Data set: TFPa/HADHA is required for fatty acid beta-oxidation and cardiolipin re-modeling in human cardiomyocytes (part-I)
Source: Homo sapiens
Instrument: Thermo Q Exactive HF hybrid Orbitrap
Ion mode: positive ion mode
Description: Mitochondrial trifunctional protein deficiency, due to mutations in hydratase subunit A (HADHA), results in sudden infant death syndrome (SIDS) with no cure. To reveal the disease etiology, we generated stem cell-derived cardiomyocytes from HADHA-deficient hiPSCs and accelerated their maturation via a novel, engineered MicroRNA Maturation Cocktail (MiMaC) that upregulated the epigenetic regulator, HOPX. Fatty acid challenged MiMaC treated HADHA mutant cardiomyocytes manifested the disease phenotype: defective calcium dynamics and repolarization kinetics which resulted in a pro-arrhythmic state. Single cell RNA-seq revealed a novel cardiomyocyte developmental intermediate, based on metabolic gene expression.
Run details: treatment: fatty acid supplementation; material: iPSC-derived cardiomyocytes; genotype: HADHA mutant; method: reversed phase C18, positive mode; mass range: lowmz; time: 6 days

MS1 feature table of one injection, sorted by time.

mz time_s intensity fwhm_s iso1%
129.102 663 5.8e5 12 -
226.951 663 4.5e5 12 -
279.177 663 3.7e5 19 -
435.322 663 3.1e5 8 -
279.174 663 2.3e5 3 -
1076.957 663 2.1e5 4 67
218.084 663 2.0e5 5 -
277.910 663 1.6e5 3 -
1008.886 663 7.9e5 6 34
323.196 663 5.2e5 12 -
130.165 663 3.4e5 15 -
947.804 663 1.9e5 4 -
948.807 663 1.9e5 2 -
279.145 664 4.0e5 15 -
213.230 664 1.9e5 4 -
196.159 664 1.8e5 9 -
214.955 664 1.8e5 4 -
857.757 664 1.6e6 5 66
942.848 664 1.1e6 4 56
1032.896 664 5.1e5 7 84
913.841 664 4.4e5 5 38
899.746 664 3.9e5 5 72
968.863 664 3.3e5 5 71
877.805 664 1.9e5 3 -
936.890 665 7.3e5 5 -
917.836 665 2.5e5 3 -
886.780 665 2.1e5 6 -
942.733 665 2.1e5 2 -
921.866 665 2.0e5 5 -
214.080 665 1.6e6 18 -
216.094 665 9.1e5 50 -
219.047 665 7.1e5 49 -
195.123 665 3.2e5 12 -
214.033 665 2.5e5 5 -
279.152 666 7.0e5 3 -
885.777 666 1.0e6 7 -
232.119 666 1.0e6 121 -
214.101 666 1.0e6 10 -
605.550 666 8.3e5 3 -
912.839 666 6.5e5 6 -
